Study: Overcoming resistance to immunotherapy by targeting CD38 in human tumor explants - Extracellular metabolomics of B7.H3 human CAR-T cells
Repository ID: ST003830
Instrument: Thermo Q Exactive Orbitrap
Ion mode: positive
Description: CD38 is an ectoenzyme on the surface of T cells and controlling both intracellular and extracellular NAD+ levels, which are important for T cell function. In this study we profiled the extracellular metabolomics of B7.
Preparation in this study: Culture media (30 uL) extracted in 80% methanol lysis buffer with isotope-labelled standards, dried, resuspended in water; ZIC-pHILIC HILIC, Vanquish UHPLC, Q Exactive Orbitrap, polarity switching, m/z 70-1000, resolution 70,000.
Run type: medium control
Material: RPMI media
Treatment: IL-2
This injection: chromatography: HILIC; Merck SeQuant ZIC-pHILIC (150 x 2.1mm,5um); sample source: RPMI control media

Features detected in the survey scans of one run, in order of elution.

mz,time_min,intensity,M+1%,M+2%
197.104,4.04,1.3e6,-,-
115.087,4.04,1.2e6,-,-
165.114,4.04,1.2e6,-,-
191.093,4.04,1.2e6,-,-
207.124,4.04,1.2e6,-,-
153.077,4.04,1.1e6,-,-
142.098,4.04,1.1e6,-,-
117.066,4.04,1.1e6,-,-
175.098,4.04,1.1e6,-,-
164.093,4.04,1.1e6,-,-
206.104,4.04,1.1e6,-,-
168.077,4.04,1.0e6,-,-
111.092,4.04,1.0e6,-,-
178.109,4.04,9.8e5,-,-
131.082,4.04,9.8e5,-,-
184.108,4.04,9.6e5,-,-
182.092,4.04,9.6e5,-,-
232.119,4.04,9.4e5,-,-
211.119,4.04,9.2e5,-,-
150.103,4.04,9.1e5,-,-
208.119,4.04,9.0e5,-,-
183.088,4.04,9.0e5,-,-
195.088,4.04,8.9e5,-,-
142.061,4.04,8.9e5,-,-
158.093,4.04,8.8e5,-,-
124.051,4.04,8.8e5,-,-
164.082,4.04,8.3e5,-,-
205.109,4.04,8.3e5,-,-
183.124,4.04,8.3e5,-,-
144.077,4.04,8.2e5,-,-
141.066,4.04,8.1e5,-,-
176.093,4.04,8.0e5,-,-
177.114,4.04,8.0e5,-,-
195.124,4.04,8.0e5,-,-
150.066,4.04,7.9e5,-,-
218.103,4.04,7.8e5,-,-
139.087,4.04,7.8e5,-,-
224.114,4.04,7.6e5,-,-
212.103,4.04,7.6e5,-,-
148.087,4.04,7.6e5,-,-
172.108,4.04,7.3e5,-,-
129.066,4.04,7.3e5,-,-
144.113,4.04,7.0e5,-,-
155.082,4.04,7.0e5,-,-
113.082,4.04,6.8e5,-,-
152.093,4.04,6.7e5,-,-
357.088,4.04,6.7e5,17,-
156.113,4.04,6.3e5,-,-
177.077,4.04,6.2e5,-,-
236.114,4.04,6.2e5,-,-
161.082,4.04,6.2e5,-,-
134.071,4.04,6.1e5,-,-
130.098,4.04,6.1e5,-,-
221.103,4.04,6.0e5,-,-
145.097,4.04,6.0e5,-,-
116.082,4.04,5.9e5,-,-
217.120,4.04,5.9e5,-,-
127.062,4.04,5.9e5,-,-
196.108,4.04,5.7e5,-,-
264.144,4.04,5.7e5,-,-
153.114,4.04,5.7e5,-,-
178.098,4.04,5.7e5,-,-
180.113,4.04,5.6e5,-,-
233.115,4.04,5.6e5,-,-
129.102,4.04,5.5e5,-,-
137.071,4.04,5.4e5,-,-
245.114,4.04,5.4e5,-,-
207.088,4.04,5.3e5,-,-
182.104,4.04,5.3e5,-,-
259.130,4.04,5.3e5,-,-
192.088,4.04,5.2e5,-,-
189.114,4.04,5.1e5,-,-
247.130,4.04,5.1e5,-,-
200.103,4.04,4.8e5,-,-
246.134,4.04,4.7e5,-,-
194.093,4.04,4.7e5,-,-
214.108,4.04,4.6e5,-,-
115.050,4.04,4.5e5,-,-
135.067,4.04,4.4e5,-,-
216.124,4.04,4.4e5,-,-
162.103,4.04,4.4e5,-,-
234.098,4.04,4.2e5,-,-
141.102,4.04,4.2e5,-,-
108.056,4.04,4.2e5,-,-
251.114,4.04,4.2e5,-,-
226.129,4.04,4.0e5,-,-
230.103,4.04,3.9e5,-,-
262.129,4.04,3.9e5,-,-
157.072,4.04,3.7e5,-,-
103.050,4.04,3.7e5,-,-
169.072,4.04,3.7e5,-,-
244.119,4.04,3.6e5,-,-
229.119,4.04,3.6e5,-,-
123.092,4.04,3.5e5,-,-
206.081,4.04,3.4e5,-,-
121.076,4.04,3.4e5,-,-
203.104,4.04,3.4e5,-,-
310.114,4.04,3.2e5,-,-
283.140,4.04,3.2e5,-,-
235.119,4.04,3.1e5,-,-
